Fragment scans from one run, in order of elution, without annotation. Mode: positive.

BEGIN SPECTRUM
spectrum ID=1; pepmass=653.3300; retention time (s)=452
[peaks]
(158.959 24)
(187.039 22)
(243.947 19)
(248.147 19)
(259.144 23)
(348.144 19)
(411.795 19)
(439.214 21)
(495.313 19)
(501.270 24)
(513.305 19)
(532.349 25)
(557.295 41)
(561.287 28)
(575.310 61)
(576.318 35)
(592.380 20)
(593.325 100)
(594.323 21)
(609.340 47)
(635.336 48)
(636.335 58)
END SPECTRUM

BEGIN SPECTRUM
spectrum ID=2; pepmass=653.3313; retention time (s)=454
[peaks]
(106.001 38)
(121.104 39)
(169.066 37)
(173.096 40)
(309.173 65)
(328.211 39)
(346.193 37)
(360.184 38)
(393.348 35)
(394.230 37)
(501.266 67)
(549.352 41)
(553.317 64)
(557.299 46)
(575.309 100)
(576.318 53)
(591.357 48)
(593.323 59)
(594.333 58)
(635.334 96)
(636.335 39)
(651.432 37)
END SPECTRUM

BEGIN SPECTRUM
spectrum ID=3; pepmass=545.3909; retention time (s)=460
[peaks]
(99.042 91)
(196.944 62)
(214.081 100)
(219.231 56)
(220.929 72)
(263.129 82)
(271.019 78)
(272.089 81)
(281.178 68)
(312.795 74)
(313.158 71)
(326.921 56)
(333.278 59)
(349.158 75)
(352.924 81)
(353.265 66)
(382.331 62)
(384.435 87)
(386.475 87)
(452.840 63)
(459.369 72)
(505.038 66)
END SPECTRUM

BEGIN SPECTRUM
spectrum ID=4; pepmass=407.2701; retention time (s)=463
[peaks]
(111.043 4)
(129.071 4)
(149.021 8)
(154.982 4)
(181.053 5)
(184.911 5)
(210.055 5)
(214.923 4)
(234.919 4)
(281.172 17)
(282.179 5)
(282.895 4)
(295.112 4)
(295.151 22)
(296.163 8)
(297.149 4)
(300.135 4)
(320.127 4)
(346.304 5)
(349.202 4)
(360.256 4)
(407.276 100)
END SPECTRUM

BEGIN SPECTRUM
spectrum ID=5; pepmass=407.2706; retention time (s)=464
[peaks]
(121.099 37)
(149.023 22)
(149.137 20)
(157.001 18)
(169.046 29)
(213.086 21)
(281.170 75)
(282.166 25)
(293.238 27)
(295.153 100)
(296.156 17)
(301.142 23)
(305.242 20)
(326.997 18)
(339.208 20)
(349.203 33)
(351.221 30)
(361.057 24)
(367.244 28)
(389.183 28)
(390.271 22)
(405.248 25)
END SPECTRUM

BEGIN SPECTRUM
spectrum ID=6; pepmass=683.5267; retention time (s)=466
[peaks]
(158.964 9)
(169.048 8)
(216.924 8)
(225.104 9)
(265.138 8)
(276.128 11)
(277.167 9)
(319.885 10)
(345.238 9)
(353.186 11)
(353.268 100)
(354.276 55)
(401.305 12)
(411.887 9)
(474.805 9)
(478.768 10)
(491.109 10)
(494.077 10)
(554.814 12)
(611.493 9)
(619.100 13)
(622.249 9)
END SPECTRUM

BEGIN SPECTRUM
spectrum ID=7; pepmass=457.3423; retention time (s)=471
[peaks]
(138.063 68)
(158.968 88)
(173.080 92)
(175.110 99)
(175.956 67)
(177.051 77)
(178.069 71)
(224.907 61)
(251.090 65)
(272.920 67)
(288.919 70)
(296.193 56)
(303.884 70)
(314.201 76)
(317.129 62)
(355.216 59)
(358.864 64)
(390.448 100)
(391.219 80)
(401.321 64)
(417.472 67)
(419.251 65)
END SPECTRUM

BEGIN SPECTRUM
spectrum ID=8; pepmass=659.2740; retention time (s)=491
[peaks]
(192.948 79)
(200.949 69)
(203.107 53)
(237.178 64)
(260.941 53)
(262.912 53)
(287.017 86)
(323.139 51)
(345.852 64)
(362.939 47)
(377.265 71)
(381.187 54)
(413.261 69)
(440.098 49)
(458.839 70)
(459.317 89)
(479.822 60)
(500.810 100)
(521.257 50)
(533.257 61)
(543.822 59)
(652.574 50)
END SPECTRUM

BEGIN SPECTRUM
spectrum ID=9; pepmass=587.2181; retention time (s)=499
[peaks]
(243.938 29)
(244.978 18)
(379.173 29)
(450.201 20)
(481.205 17)
(482.223 27)
(483.201 20)
(483.231 38)
(484.222 27)
(485.234 29)
(499.207 29)
(500.241 23)
(511.208 54)
(527.206 75)
(527.268 19)
(528.193 20)
(529.226 24)
(543.240 100)
(544.243 20)
(545.208 23)
(545.265 18)
(585.461 27)
END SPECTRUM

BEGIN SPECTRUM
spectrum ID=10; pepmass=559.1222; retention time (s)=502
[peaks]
(158.959 52)
(200.955 79)
(216.930 68)
(217.939 51)
(220.943 45)
(226.941 38)
(240.921 38)
(257.207 57)
(278.212 48)
(288.931 82)
(347.903 58)
(351.214 65)
(395.483 100)
(405.166 56)
(416.838 68)
(447.394 38)
(460.838 40)
(500.335 49)
(515.463 65)
(554.590 43)
(554.899 64)
(557.404 92)
END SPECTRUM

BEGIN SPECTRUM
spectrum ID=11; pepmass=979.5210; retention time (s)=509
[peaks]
(226.954 67)
(294.934 53)
(332.218 58)
(381.300 57)
(438.180 63)
(498.893 57)
(514.903 50)
(556.696 59)
(566.889 74)
(573.147 49)
(575.856 62)
(623.312 62)
(678.300 41)
(701.208 49)
(705.906 64)
(774.440 42)
(793.486 50)
(823.751 57)
(842.731 64)
(873.824 43)
(874.712 100)
(972.230 66)
END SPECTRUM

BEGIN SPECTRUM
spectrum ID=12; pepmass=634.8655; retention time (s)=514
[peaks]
(108.093 18)
(158.964 20)
(159.964 18)
(173.127 22)
(226.950 100)
(257.232 16)
(262.932 16)
(264.940 29)
(275.084 18)
(277.134 18)
(277.180 19)
(283.264 21)
(285.223 18)
(288.919 17)
(308.956 19)
(322.249 18)
(325.889 17)
(334.223 17)
(389.151 22)
(403.877 16)
(430.899 16)
(535.802 16)
END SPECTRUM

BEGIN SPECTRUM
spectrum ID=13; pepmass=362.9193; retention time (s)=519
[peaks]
(107.068 34)
(124.014 62)
(149.020 52)
(150.023 57)
(157.090 36)
(158.962 100)
(176.972 25)
(184.895 23)
(197.061 42)
(203.102 46)
(223.182 63)
(225.110 38)
(226.953 61)
(253.140 35)
(277.177 41)
(294.944 46)
(300.880 32)
(361.072 47)
(361.148 39)
(361.197 37)
(361.230 42)
(361.239 28)
END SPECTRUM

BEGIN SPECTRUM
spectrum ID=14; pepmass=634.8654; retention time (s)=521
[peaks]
(107.086 18)
(149.134 14)
(158.963 14)
(226.951 100)
(227.959 15)
(235.163 19)
(249.110 11)
(250.176 12)
(252.878 11)
(271.111 15)
(280.901 17)
(294.955 11)
(309.198 18)
(311.297 12)
(313.168 11)
(333.238 17)
(333.285 13)
(381.308 15)
(417.285 15)
(458.861 17)
(598.906 13)
(633.359 14)
END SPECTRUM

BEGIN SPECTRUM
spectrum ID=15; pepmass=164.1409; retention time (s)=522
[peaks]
(107.074 14)
(118.061 9)
(120.079 15)
(121.090 13)
(122.096 9)
(132.084 12)
(134.095 71)
(135.104 100)
(136.106 10)
(139.115 4)
(148.113 18)
(149.122 21)
(150.120 16)
(164.142 12)
END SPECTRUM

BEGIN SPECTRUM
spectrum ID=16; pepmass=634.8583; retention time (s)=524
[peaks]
(158.964 26)
(161.127 17)
(165.082 12)
(173.101 19)
(224.931 15)
(226.952 100)
(227.951 15)
(232.024 12)
(277.174 12)
(313.862 13)
(342.842 15)
(362.935 25)
(420.188 13)
(427.897 11)
(450.230 13)
(481.231 11)
(520.208 14)
(552.833 17)
(575.479 13)
(631.447 15)
(632.297 14)
(632.442 12)
END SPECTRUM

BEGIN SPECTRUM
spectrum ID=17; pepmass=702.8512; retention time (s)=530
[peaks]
(150.963 15)
(158.962 35)
(226.953 100)
(227.953 10)
(294.862 12)
(294.949 23)
(299.959 10)
(310.925 14)
(353.919 12)
(362.943 12)
(362.969 18)
(371.950 15)
(388.884 14)
(412.833 12)
(413.266 12)
(430.903 22)
(492.813 12)
(518.857 11)
(523.218 17)
(530.417 12)
(652.732 15)
(658.506 10)
END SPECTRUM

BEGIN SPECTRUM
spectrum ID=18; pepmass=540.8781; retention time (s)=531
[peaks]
(111.117 17)
(148.086 12)
(194.935 10)
(200.953 100)
(226.953 17)
(250.182 14)
(265.961 24)
(270.976 14)
(294.937 14)
(300.310 14)
(336.927 54)
(358.946 11)
(408.280 10)
(428.103 14)
(443.005 12)
(480.481 11)
(489.496 14)
(493.211 11)
(537.596 16)
(538.265 11)
(539.284 13)
(539.300 11)
END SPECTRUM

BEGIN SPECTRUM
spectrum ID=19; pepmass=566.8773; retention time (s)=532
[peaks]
(119.091 16)
(158.964 95)
(160.973 14)
(173.078 19)
(199.145 15)
(202.898 11)
(226.954 100)
(227.959 15)
(246.928 12)
(309.121 15)
(311.006 14)
(315.914 11)
(337.184 13)
(366.904 15)
(384.903 22)
(452.734 10)
(465.789 11)
(467.289 13)
(469.232 13)
(542.883 11)
(564.281 11)
(564.806 12)
END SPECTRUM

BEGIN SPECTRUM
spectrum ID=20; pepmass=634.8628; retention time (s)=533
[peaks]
(117.062 16)
(158.964 29)
(181.086 12)
(191.111 17)
(226.954 100)
(226.989 20)
(227.953 23)
(248.940 10)
(273.107 14)
(288.929 12)
(294.941 19)
(295.156 13)
(301.129 10)
(330.851 18)
(362.932 16)
(381.300 11)
(401.305 10)
(519.143 13)
(596.196 10)
(598.823 13)
(599.374 11)
(633.129 12)
END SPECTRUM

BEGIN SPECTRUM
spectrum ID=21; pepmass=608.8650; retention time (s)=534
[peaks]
(135.012 17)
(174.955 12)
(191.177 13)
(200.955 100)
(226.954 13)
(234.910 12)
(240.130 11)
(247.094 16)
(249.113 17)
(330.801 10)
(336.924 11)
(337.930 11)
(338.929 15)
(341.308 11)
(352.853 10)
(364.887 11)
(377.308 10)
(497.716 12)
(604.853 10)
(605.406 11)
(606.366 10)
(606.655 15)
END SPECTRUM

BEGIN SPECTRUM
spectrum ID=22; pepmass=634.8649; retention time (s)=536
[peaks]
(156.844 7)
(158.965 27)
(226.950 100)
(227.947 10)
(262.919 10)
(264.131 13)
(294.939 10)
(295.184 10)
(299.009 8)
(325.171 7)
(359.256 11)
(362.265 8)
(362.841 10)
(362.920 9)
(364.898 11)
(366.912 11)
(421.222 8)
(469.404 10)
(526.853 8)
(569.323 10)
(616.459 11)
(617.483 8)
END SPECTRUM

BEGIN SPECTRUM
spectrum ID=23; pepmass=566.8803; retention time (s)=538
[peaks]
(131.091 12)
(133.102 12)
(158.965 35)
(158.986 9)
(159.964 10)
(162.050 11)
(195.007 12)
(198.982 10)
(219.107 12)
(221.156 12)
(225.077 7)
(226.952 100)
(227.953 12)
(267.896 7)
(285.139 9)
(294.941 10)
(298.912 9)
(356.906 7)
(362.909 7)
(564.319 11)
(564.848 8)
(565.326 8)
END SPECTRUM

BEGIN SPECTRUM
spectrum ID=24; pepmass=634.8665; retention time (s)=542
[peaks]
(123.041 16)
(158.964 52)
(174.934 11)
(226.950 95)
(227.953 10)
(229.235 13)
(252.871 17)
(330.244 12)
(332.936 13)
(369.201 13)
(393.229 12)
(401.306 14)
(405.326 16)
(408.888 13)
(414.837 12)
(433.908 13)
(442.800 14)
(513.355 10)
(567.430 13)
(608.883 15)
(631.542 10)
(633.147 100)
END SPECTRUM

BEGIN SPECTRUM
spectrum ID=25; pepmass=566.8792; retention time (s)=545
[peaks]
(158.962 29)
(197.078 10)
(200.952 8)
(211.095 11)
(221.156 6)
(226.953 100)
(227.959 11)
(228.951 8)
(252.871 10)
(266.279 8)
(278.212 9)
(335.257 7)
(337.176 12)
(356.199 11)
(362.931 9)
(399.255 7)
(453.297 6)
(476.259 13)
(504.474 10)
(534.348 13)
(565.307 12)
(565.369 8)
END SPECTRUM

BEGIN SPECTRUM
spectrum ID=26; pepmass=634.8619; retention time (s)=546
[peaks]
(158.965 23)
(183.116 13)
(200.961 12)
(223.923 14)
(226.952 100)
(263.165 11)
(264.131 14)
(279.116 15)
(291.893 14)
(294.940 32)
(295.013 11)
(301.205 10)
(362.930 14)
(364.940 9)
(407.176 16)
(448.856 14)
(484.714 12)
(488.326 10)
(522.254 12)
(631.523 11)
(632.449 11)
(633.148 16)
END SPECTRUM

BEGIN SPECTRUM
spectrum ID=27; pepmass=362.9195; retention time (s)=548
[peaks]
(158.968 100)
(164.946 49)
(175.039 23)
(184.887 30)
(226.953 63)
(251.099 51)
END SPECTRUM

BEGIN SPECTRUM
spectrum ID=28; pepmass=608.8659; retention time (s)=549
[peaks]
(90.980 17)
(159.117 22)
(175.150 19)
(200.953 100)
(201.198 19)
(201.956 17)
(226.968 14)
(249.157 15)
(253.872 17)
(260.161 17)
(297.132 15)
(325.164 15)
(333.256 18)
(336.921 19)
(338.929 22)
(349.221 20)
(401.210 20)
(497.401 17)
(563.256 15)
(605.063 14)
(605.337 22)
(606.293 14)
END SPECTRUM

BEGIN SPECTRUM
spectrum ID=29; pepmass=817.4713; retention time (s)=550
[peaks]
(158.969 40)
(165.097 37)
(200.938 40)
(202.991 46)
(226.950 54)
(292.900 33)
(360.324 33)
(380.201 44)
(398.237 43)
(404.905 41)
(469.141 40)
(473.912 46)
(474.974 42)
(515.265 100)
(521.330 36)
(543.291 66)
(613.808 35)
(615.155 34)
(671.434 44)
(685.455 34)
(755.729 34)
(768.972 42)
END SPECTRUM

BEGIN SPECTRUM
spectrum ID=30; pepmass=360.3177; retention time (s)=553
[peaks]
(135.121 39)
(158.963 66)
(189.020 38)
(226.956 100)
(252.191 30)
(343.159 40)
(358.264 46)
(360.320 43)
END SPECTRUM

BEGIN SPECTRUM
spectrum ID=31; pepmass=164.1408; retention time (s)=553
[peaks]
(106.065 6)
(107.073 9)
(120.080 13)
(121.090 6)
(133.071 9)
(134.097 37)
(135.047 6)
(135.104 100)
(136.105 17)
(137.111 8)
(146.075 7)
(147.097 8)
(148.114 7)
(149.117 15)
(164.144 19)
END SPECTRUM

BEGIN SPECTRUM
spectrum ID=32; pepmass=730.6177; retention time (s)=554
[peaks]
(158.964 10)
(184.073 6)
(226.953 21)
(281.177 6)
(310.935 5)
(320.864 5)
(321.899 6)
(336.924 5)
(337.136 6)
(361.178 6)
(365.137 7)
(370.883 6)
(371.213 6)
(392.333 6)
(393.079 5)
(393.298 100)
(394.303 37)
(395.301 8)
(404.910 6)
(512.876 8)
(574.810 5)
(625.887 8)
END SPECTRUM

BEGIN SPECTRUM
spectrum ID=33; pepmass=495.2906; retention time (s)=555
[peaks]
(127.107 22)
(158.967 100)
(162.093 27)
(167.043 23)
(184.887 34)
(226.948 87)
(239.775 36)
(261.124 32)
(309.169 30)
(310.928 36)
(327.187 21)
(327.219 29)
(337.790 20)
(362.215 36)
(381.300 25)
(392.239 29)
(425.163 35)
(448.880 30)
(477.366 18)
(479.329 22)
(492.145 18)
(493.710 22)
END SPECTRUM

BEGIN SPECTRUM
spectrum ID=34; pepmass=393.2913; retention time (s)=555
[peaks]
(121.038 9)
(135.051 11)
(135.098 14)
(149.024 100)
(150.024 10)
(166.152 5)
(173.022 10)
(226.953 8)
(235.099 8)
(277.048 12)
(281.174 22)
(332.195 12)
(364.073 7)
(391.238 11)
(391.289 9)
END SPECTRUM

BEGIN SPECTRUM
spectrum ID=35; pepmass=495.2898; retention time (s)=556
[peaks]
(138.068 25)
(140.959 19)
(158.968 85)
(172.118 22)
(186.887 19)
(191.070 22)
(200.952 33)
(224.916 16)
(226.949 100)
(292.117 22)
(316.799 16)
(329.087 13)
(357.142 14)
(363.109 22)
(381.284 17)
(386.173 27)
(403.193 16)
(427.238 14)
(429.306 18)
(429.953 23)
(478.289 19)
(493.223 29)
END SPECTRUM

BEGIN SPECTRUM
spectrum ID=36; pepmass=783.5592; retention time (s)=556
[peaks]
(174.936 10)
(200.949 8)
(226.954 13)
(276.932 11)
(310.928 8)
(362.927 9)
(378.915 8)
(379.909 8)
(389.331 8)
(393.297 92)
(393.349 12)
(394.301 25)
(395.305 9)
(413.265 100)
(414.265 37)
(415.276 8)
(417.378 8)
(426.194 8)
(427.880 9)
(536.857 8)
(563.383 8)
(598.866 8)
END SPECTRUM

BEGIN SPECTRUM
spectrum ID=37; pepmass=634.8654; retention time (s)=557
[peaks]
(107.080 10)
(158.960 9)
(175.956 8)
(216.944 8)
(218.921 10)
(226.951 100)
(227.956 9)
(244.265 9)
(263.132 10)
(277.187 15)
(294.941 23)
(301.153 14)
(307.196 10)
(360.902 8)
(362.913 9)
(381.288 8)
(385.059 10)
(403.237 9)
(430.846 8)
(532.367 8)
(564.414 8)
(569.312 10)
END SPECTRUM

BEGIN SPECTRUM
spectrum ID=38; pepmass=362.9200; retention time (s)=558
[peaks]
(90.978 30)
(158.964 100)
(163.068 8)
(167.013 19)
(176.982 25)
(207.098 17)
(226.954 55)
(226.983 17)
(227.950 21)
(240.066 23)
(247.132 13)
(277.297 25)
(289.220 17)
(294.955 17)
(301.150 21)
(306.140 25)
(338.025 15)
(356.406 7)
(360.801 17)
(361.133 20)
(361.186 20)
(361.217 45)
END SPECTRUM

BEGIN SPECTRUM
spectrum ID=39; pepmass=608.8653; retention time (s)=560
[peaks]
(95.086 10)
(158.961 10)
(187.148 14)
(200.952 100)
(215.180 12)
(226.956 43)
(227.953 8)
(249.157 10)
(252.890 11)
(261.176 11)
(265.964 17)
(325.168 13)
(333.198 10)
(338.977 11)
(340.162 10)
(413.290 9)
(446.893 11)
(447.895 9)
(454.918 10)
(533.424 13)
(606.327 14)
(606.435 10)
END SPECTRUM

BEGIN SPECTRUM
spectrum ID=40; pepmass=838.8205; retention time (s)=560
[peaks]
(124.047 18)
(226.953 100)
(255.095 13)
(294.927 13)
(336.928 13)
(362.928 41)
(365.926 17)
(381.188 16)
(393.300 19)
(413.270 16)
(415.251 15)
(430.917 98)
(431.003 16)
(458.968 13)
(498.900 18)
(502.880 17)
(566.893 28)
(641.857 13)
(708.823 15)
(752.767 13)
(793.817 15)
(836.031 13)
END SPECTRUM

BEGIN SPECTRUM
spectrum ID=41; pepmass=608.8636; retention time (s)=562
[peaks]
(135.003 12)
(135.049 16)
(158.962 9)
(166.060 9)
(200.955 100)
(221.118 11)
(226.949 16)
(260.948 10)
(265.974 16)
(267.066 9)
(268.841 10)
(271.176 10)
(306.216 9)
(336.927 18)
(356.902 8)
(384.876 8)
(409.161 9)
(493.228 11)
(514.880 13)
(572.389 9)
(589.436 9)
(606.385 9)
END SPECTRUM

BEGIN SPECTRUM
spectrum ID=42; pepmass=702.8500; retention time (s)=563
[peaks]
(158.964 17)
(200.956 12)
(226.952 100)
(227.954 14)
(251.234 11)
(265.961 10)
(294.935 33)
(295.084 11)
(299.904 10)
(346.893 12)
(347.189 11)
(359.882 12)
(362.847 10)
(362.928 19)
(363.926 11)
(367.175 12)
(376.933 11)
(430.915 10)
(430.982 13)
(431.114 9)
(498.831 10)
(556.099 10)
END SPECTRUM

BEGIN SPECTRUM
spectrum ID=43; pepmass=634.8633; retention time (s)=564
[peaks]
(90.978 13)
(158.965 33)
(183.175 11)
(197.131 10)
(226.952 100)
(227.961 10)
(230.124 10)
(263.116 10)
(279.129 11)
(337.110 10)
(351.245 14)
(368.885 11)
(390.849 10)
(393.291 11)
(456.872 10)
(533.170 11)
(572.837 11)
(573.518 9)
(589.765 10)
(599.451 9)
(604.333 9)
(632.602 9)
END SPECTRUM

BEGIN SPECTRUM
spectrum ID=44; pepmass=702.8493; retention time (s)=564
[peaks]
(158.962 44)
(226.953 100)
(226.984 9)
(237.188 13)
(244.971 9)
(271.120 11)
(280.890 10)
(294.939 23)
(349.284 13)
(362.844 9)
(362.925 16)
(363.341 10)
(378.925 12)
(430.918 17)
(431.908 10)
(437.189 13)
(458.298 10)
(461.362 10)
(472.890 11)
(501.911 11)
(631.511 14)
(700.575 10)
END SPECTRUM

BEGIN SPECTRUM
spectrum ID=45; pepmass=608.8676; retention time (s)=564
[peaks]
(134.998 19)
(158.962 14)
(200.951 100)
(201.037 18)
(202.959 16)
(226.952 21)
(240.127 13)
(243.941 16)
(249.147 12)
(265.141 14)
(268.939 13)
(270.974 26)
(298.908 15)
(336.924 17)
(337.008 15)
(337.944 15)
(379.906 12)
(430.850 16)
(461.345 12)
(495.808 19)
(534.195 13)
(606.370 22)
END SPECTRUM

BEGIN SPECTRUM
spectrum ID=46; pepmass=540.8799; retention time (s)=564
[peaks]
(134.998 11)
(136.050 12)
(158.959 10)
(171.067 12)
(173.075 14)
(200.951 100)
(201.958 13)
(202.994 13)
(226.950 8)
(245.074 11)
(270.980 9)
(271.281 8)
(285.236 8)
(288.919 11)
(290.850 12)
(295.115 16)
(352.830 8)
(358.042 13)
(390.888 19)
(413.217 10)
(467.990 8)
(539.327 11)
END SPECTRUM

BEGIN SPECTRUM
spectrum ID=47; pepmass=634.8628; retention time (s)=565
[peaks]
(158.965 9)
(224.940 11)
(225.116 9)
(226.952 100)
(227.954 8)
(263.193 8)
(269.145 8)
(270.914 9)
(293.125 8)
(294.941 10)
(296.875 7)
(301.146 8)
(342.864 9)
(362.923 13)
(407.268 8)
(430.916 10)
(434.895 8)
(501.252 9)
(502.897 8)
(598.385 10)
(631.427 8)
(633.273 8)
END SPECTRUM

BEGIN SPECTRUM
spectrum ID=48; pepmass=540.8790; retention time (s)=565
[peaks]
(158.973 13)
(164.076 11)
(200.952 100)
(226.947 20)
(237.151 9)
(242.935 12)
(246.919 10)
(255.142 7)
(267.079 12)
(268.939 8)
(298.912 7)
(331.061 8)
(336.939 7)
(337.008 8)
(347.783 4)
(383.327 9)
(464.518 7)
(537.586 6)
(538.597 6)
(539.217 7)
(539.277 6)
END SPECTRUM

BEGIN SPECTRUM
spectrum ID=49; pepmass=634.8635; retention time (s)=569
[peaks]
(150.130 18)
(156.092 9)
(158.964 37)
(200.944 9)
(226.951 100)
(227.963 10)
(255.925 10)
(270.983 10)
(277.154 8)
(279.159 8)
(279.192 8)
(282.096 7)
(294.941 9)
(362.929 11)
(390.192 8)
(396.892 6)
(410.830 10)
(499.244 12)
(505.874 6)
(517.385 9)
(543.505 8)
(575.321 7)
END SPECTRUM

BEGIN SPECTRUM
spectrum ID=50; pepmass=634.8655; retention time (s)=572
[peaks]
(107.969 6)
(142.944 6)
(150.127 8)
(158.964 24)
(176.088 8)
(195.029 7)
(226.952 100)
(227.947 6)
(228.978 6)
(263.145 7)
(277.140 6)
(280.897 6)
(294.940 11)
(307.153 7)
(335.253 8)
(362.850 6)
(362.921 6)
(362.996 7)
(364.921 7)
(368.885 7)
(447.262 8)
(498.906 7)
END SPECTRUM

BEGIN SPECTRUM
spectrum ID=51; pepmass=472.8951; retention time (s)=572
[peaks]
(135.004 14)
(159.969 13)
(169.048 10)
(200.953 100)
(211.101 10)
(226.955 12)
(254.008 16)
(260.103 15)
(265.971 8)
(268.968 9)
(270.981 10)
(321.877 12)
(335.173 9)
(338.906 10)
(345.275 10)
(371.719 11)
(390.243 11)
(399.314 13)
(446.909 12)
(470.387 9)
(471.294 9)
(471.339 11)
END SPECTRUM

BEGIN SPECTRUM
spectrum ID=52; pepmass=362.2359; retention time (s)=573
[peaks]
(90.977 18)
(148.050 15)
(158.965 45)
(216.045 14)
(226.956 13)
(240.078 13)
(275.115 17)
(331.742 15)
(340.139 8)
(344.155 5)
(344.380 7)
(345.116 7)
(346.019 6)
(360.120 19)
(362.241 100)
END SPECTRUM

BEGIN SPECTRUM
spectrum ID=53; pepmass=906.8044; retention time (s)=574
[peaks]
(135.003 23)
(158.962 22)
(226.949 100)
(268.959 16)
(270.970 16)
(302.183 16)
(307.914 19)
(336.931 15)
(362.924 28)
(366.904 18)
(410.886 16)
(414.979 18)
(430.908 36)
(466.223 16)
(499.925 15)
(566.908 28)
(589.456 15)
(634.885 30)
(635.870 16)
(677.859 15)
(702.895 15)
(903.773 15)
END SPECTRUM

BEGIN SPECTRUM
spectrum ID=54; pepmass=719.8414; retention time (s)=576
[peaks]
(158.967 29)
(200.958 23)
(226.952 100)
(243.920 19)
(243.943 32)
(294.941 56)
(303.134 21)
(305.162 17)
(310.923 28)
(311.930 25)
(320.859 19)
(375.929 17)
(378.912 29)
(379.918 18)
(398.869 17)
(413.274 16)
(430.917 19)
(472.912 19)
(651.498 18)
(689.557 18)
(709.787 16)
(717.352 16)
END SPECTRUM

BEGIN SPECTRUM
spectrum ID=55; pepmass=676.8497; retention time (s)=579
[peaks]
(158.964 24)
(177.136 13)
(179.066 22)
(200.952 100)
(226.948 38)
(242.926 13)
(243.124 17)
(268.939 13)
(268.966 15)
(270.984 20)
(336.928 50)
(364.939 14)
(378.912 30)
(404.911 30)
(405.935 15)
(445.343 17)
(468.860 18)
(574.824 13)
(603.795 16)
(610.853 16)
(616.488 13)
(674.546 13)
END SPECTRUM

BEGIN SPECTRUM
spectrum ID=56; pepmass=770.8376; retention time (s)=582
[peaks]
(200.955 13)
(226.956 56)
(227.961 13)
(294.944 14)
(362.928 59)
(364.932 15)
(399.206 19)
(413.872 14)
(430.246 13)
(430.436 14)
(430.913 100)
(431.907 13)
(432.915 14)
(472.915 20)
(498.899 42)
(499.911 18)
(566.882 25)
(634.865 15)
(650.867 14)
(668.836 13)
(722.835 15)
(769.318 13)
END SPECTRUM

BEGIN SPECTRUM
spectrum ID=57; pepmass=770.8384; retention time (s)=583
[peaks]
(107.965 9)
(158.966 27)
(163.070 10)
(226.952 100)
(227.956 12)
(294.942 17)
(309.170 13)
(362.926 62)
(363.932 13)
(385.251 9)
(414.258 9)
(428.878 9)
(430.911 40)
(431.920 17)
(432.926 10)
(437.273 10)
(438.822 10)
(439.231 9)
(441.317 12)
(566.873 12)
(567.415 9)
(707.726 12)
END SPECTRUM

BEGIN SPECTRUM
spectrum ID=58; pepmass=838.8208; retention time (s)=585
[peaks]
(192.106 15)
(200.958 17)
(226.953 43)
(227.962 12)
(294.940 23)
(329.246 11)
(362.927 87)
(363.926 15)
(401.936 13)
(404.926 13)
(411.262 14)
(416.204 15)
(422.292 12)
(430.912 100)
(431.917 11)
(432.925 35)
(532.886 16)
(561.863 13)
(639.172 14)
(700.881 11)
(702.104 11)
(774.867 11)
END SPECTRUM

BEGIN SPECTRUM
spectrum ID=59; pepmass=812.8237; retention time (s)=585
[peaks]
(158.966 47)
(200.951 43)
(226.951 56)
(264.927 26)
(265.964 26)
(268.946 24)
(271.124 29)
(336.926 100)
(362.860 25)
(381.180 27)
(393.300 30)
(396.872 26)
(399.020 25)
(402.866 26)
(404.915 48)
(437.206 28)
(472.899 40)
(484.880 24)
(524.822 23)
(556.372 29)
(610.923 27)
(702.246 28)
END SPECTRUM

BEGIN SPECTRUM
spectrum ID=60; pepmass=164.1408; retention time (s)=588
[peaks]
(93.053 6)
(94.065 13)
(104.045 11)
(106.065 9)
(107.072 9)
(119.059 10)
(120.085 7)
(121.087 8)
(132.068 9)
(132.087 8)
(134.096 100)
(135.104 93)
(136.109 14)
(137.083 9)
(146.094 10)
(147.108 11)
(148.093 10)
(148.111 20)
(149.121 39)
(150.122 10)
(162.103 8)
(164.142 27)
END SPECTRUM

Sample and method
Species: Acropora yongei
MS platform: maXis
Study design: Acropora yongei corals were examined for changes in platelet-activating factor (PAF) and related lipids under tissue growth, shading versus higher UV light, and competitive interactions.
Material: coral tissue extract
Extract: 70% methanol
Method: C18 UPLC, positive ESI, maXis Q-TOF
Title: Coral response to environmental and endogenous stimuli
